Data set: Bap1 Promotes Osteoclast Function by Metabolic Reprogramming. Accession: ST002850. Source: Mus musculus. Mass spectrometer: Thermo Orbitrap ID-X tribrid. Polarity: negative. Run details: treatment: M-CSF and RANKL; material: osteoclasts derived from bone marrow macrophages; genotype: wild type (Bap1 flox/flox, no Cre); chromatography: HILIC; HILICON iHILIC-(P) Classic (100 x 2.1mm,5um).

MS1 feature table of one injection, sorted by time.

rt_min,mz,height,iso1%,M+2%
2.30,358.173,2.5e3,-,-
2.30,118.927,2.3e3,-,-
2.30,151.051,2.3e3,-,-
2.30,245.103,2.2e3,-,-
2.30,229.108,2.1e3,-,-
2.30,199.061,1.7e3,-,-
2.33,112.052,3.2e4,-,-
2.33,237.088,2.3e4,14,-
2.33,101.024,1.6e4,-,-
2.33,462.200,9.0e3,-,-
2.33,353.183,6.1e3,-,-
2.33,235.051,5.9e3,-,-
2.33,147.049,5.8e3,-,-
2.33,274.105,5.6e3,-,-
2.33,391.163,5.5e3,-,-
2.33,498.343,5.0e3,-,-
2.33,176.002,4.5e3,-,-
2.33,249.063,3.4e3,-,-
2.33,137.024,3.4e3,-,-
2.33,327.997,3.3e3,-,-
2.33,257.078,3.2e3,-,-
2.33,248.080,3.1e3,-,-
2.33,253.050,3.0e3,-,-
2.33,485.237,2.6e3,-,-
2.33,105.046,2.5e3,-,-
2.33,157.062,2.3e3,-,-
2.33,369.178,2.3e3,-,-
2.33,406.176,2.1e3,-,-
2.33,318.113,1.8e3,-,-
2.33,317.125,1.6e3,-,-
2.36,80.917,3.3e4,-,-
2.36,345.179,2.8e3,-,-
2.39,88.040,1.5e4,-,-
2.39,107.036,9.9e3,-,-
2.39,189.040,7.3e3,-,-
2.39,103.004,3.6e3,-,-
2.39,332.166,2.9e3,-,-
2.39,368.147,2.1e3,-,-
2.42,93.009,2.9e4,-,-
2.42,96.977,2.2e4,-,-
2.42,255.089,9.3e3,-,-
2.42,272.125,7.2e3,-,-
2.42,454.231,6.5e3,-,-
2.42,467.227,4.6e3,-,-
2.42,300.039,2.5e3,-,-
2.42,273.135,2.4e3,-,-
2.42,117.046,2.0e3,-,-
2.45,102.020,3.8e4,-,-
2.45,424.221,5.7e3,-,-
2.45,430.194,4.6e3,-,-
2.45,137.940,4.2e3,-,-
2.45,97.066,3.7e3,-,-
2.45,582.289,3.1e3,-,-
2.45,87.003,2.6e3,-,-
2.45,254.882,2.4e3,-,-
2.45,171.848,2.0e3,-,-
2.45,152.072,1.6e3,-,-
2.48,395.132,2.4e4,14,-
2.48,134.050,1.4e4,-,-
2.48,140.919,1.3e4,-,-
2.48,301.152,1.1e4,-,-
2.48,346.015,1.1e4,-,-
2.48,128.039,5.0e3,-,-
2.48,541.173,4.8e3,-,-
2.48,167.851,4.4e3,-,-
2.48,308.125,3.4e3,-,-
2.48,225.100,3.3e3,-,-
2.48,168.050,3.3e3,-,-
2.48,225.055,2.9e3,-,-
2.48,585.243,2.5e3,-,-
2.48,227.165,2.4e3,-,-
2.48,586.348,2.3e3,-,-
2.48,477.178,1.7e3,-,-
2.51,309.095,4.7e4,10,-
2.51,326.111,3.1e4,14,-
2.51,135.044,2.8e4,6,-
2.51,142.917,1.2e4,-,-
2.51,533.189,1.0e4,-,-
2.51,128.038,8.9e3,-,-
2.51,312.095,8.5e3,-,-
2.51,302.066,6.9e3,-,-
2.51,137.986,6.0e3,-,-
2.51,448.041,4.3e3,-,-
2.51,228.205,2.5e3,-,-
2.51,485.238,2.4e3,-,-
2.51,184.098,2.4e3,-,-
2.51,112.004,2.1e3,-,-
2.51,132.030,1.9e3,-,-
2.51,231.118,1.7e3,-,-
2.51,179.056,1.7e3,-,-
2.51,173.957,1.7e3,-,-
2.54,129.039,4.3e4,-,-
2.54,93.009,2.4e4,-,-
2.54,74.025,2.1e4,-,-
2.54,114.020,1.7e4,-,-
2.54,134.044,1.2e4,-,-
2.54,348.014,9.5e3,-,-
2.54,533.183,8.3e3,-,-
2.54,169.849,6.0e3,-,-
2.54,334.108,5.0e3,-,-
2.54,288.072,4.8e3,-,-
2.54,180.842,4.4e3,-,-
2.54,329.085,4.2e3,-,-
2.54,178.844,3.7e3,-,-
2.54,86.007,2.2e3,-,-
2.54,70.983,1.7e3,-,-
2.57,313.152,8.0e3,-,-
2.57,196.073,1.6e3,-,-
2.60,151.061,4.6e3,-,-
2.60,117.036,2.7e3,-,-
2.63,71.014,1.0e4,-,-
2.63,81.046,3.6e3,-,-
2.63,405.180,2.4e3,-,-
2.63,137.072,2.0e3,-,-
2.65,114.936,4.2e4,-,-
2.65,454.233,6.5e3,-,-
2.65,585.338,2.2e3,-,-
2.65,297.153,2.0e3,-,-
2.65,97.030,1.9e3,-,-
2.68,95.980,3.6e4,-,-
2.68,230.115,1.7e4,-,-
2.68,172.958,9.8e3,-,-
2.68,147.030,8.0e3,-,-
2.68,100.986,7.3e3,-,-
2.68,473.238,2.7e3,-,-
2.68,129.032,2.0e3,-,-
2.68,177.077,1.7e3,-,-
2.68,270.102,1.7e3,-,-
2.71,372.104,1.4e4,-,-
2.71,396.071,1.0e4,-,-
2.71,353.184,4.1e3,-,-
2.71,148.061,2.0e3,-,-
2.71,126.056,2.0e3,-,-
2.71,138.987,1.9e3,-,-
2.74,93.009,3.3e4,-,-
2.74,116.934,2.0e4,-,-
2.74,99.020,1.9e4,-,-
2.74,306.058,1.5e4,-,-
2.74,117.929,7.8e3,-,-
2.74,124.052,2.2e3,-,-
2.74,151.043,1.7e3,-,-
2.74,123.020,1.6e3,-,-
2.77,134.894,4.7e4,-,-
2.77,99.926,1.3e4,-,-
2.77,152.035,6.4e3,-,-
2.77,82.030,5.9e3,-,-
2.77,487.134,5.0e3,-,-
2.77,487.130,3.6e3,-,-
2.77,111.022,2.7e3,-,-
2.77,111.056,2.0e3,-,-
2.80,136.892,2.9e4,-,-
2.80,88.040,1.9e4,-,-
2.80,286.068,1.5e4,-,-
2.80,135.895,1.2e4,-,-
2.80,303.083,1.1e4,-,-
2.80,200.056,6.9e3,-,-
2.80,122.025,6.4e3,-,-
2.80,595.174,3.6e3,-,-
2.80,495.115,3.5e3,-,-
2.80,133.041,3.3e3,-,-
2.80,495.120,3.3e3,-,-
2.80,103.015,3.2e3,-,-
2.80,244.060,3.1e3,-,-
2.80,301.021,2.8e3,-,-
2.80,279.644,2.1e3,-,-
2.80,252.076,1.7e3,-,-
2.80,80.975,1.6e3,-,-
2.83,199.134,2.2e3,-,-
2.86,83.025,4.2e4,-,-
2.86,80.917,3.8e4,-,-
2.86,322.988,3.8e4,10,86
2.86,130.931,2.5e4,-,-
2.86,110.025,2.0e4,-,-
2.86,187.098,1.3e4,-,-
2.86,255.230,7.1e3,-,-
2.86,140.035,5.1e3,-,-
2.86,279.030,4.8e3,-,-
2.86,279.048,4.4e3,-,-
2.86,390.115,4.1e3,-,-
2.86,245.078,2.4e3,-,-
2.86,133.052,2.2e3,-,-
2.86,317.160,2.1e3,-,-
2.86,154.051,2.1e3,-,-
2.86,229.108,1.8e3,-,-
2.89,383.012,4.6e3,-,-
2.89,141.020,4.3e3,-,-
2.89,419.087,3.8e3,-,-
2.89,257.134,2.9e3,-,-
2.89,136.863,2.7e3,-,-
2.92,274.105,6.3e3,-,-
2.92,169.834,3.4e3,-,-
2.92,172.063,3.0e3,-,-
2.92,280.036,2.3e3,-,-
2.92,281.055,2.3e3,-,-
2.92,185.093,1.7e3,-,-
2.95,132.900,1.6e4,-,-
2.95,519.220,2.2e3,-,-
2.95,131.046,1.9e3,-,-
2.95,582.287,1.8e3,-,-
2.95,192.911,1.7e3,-,-
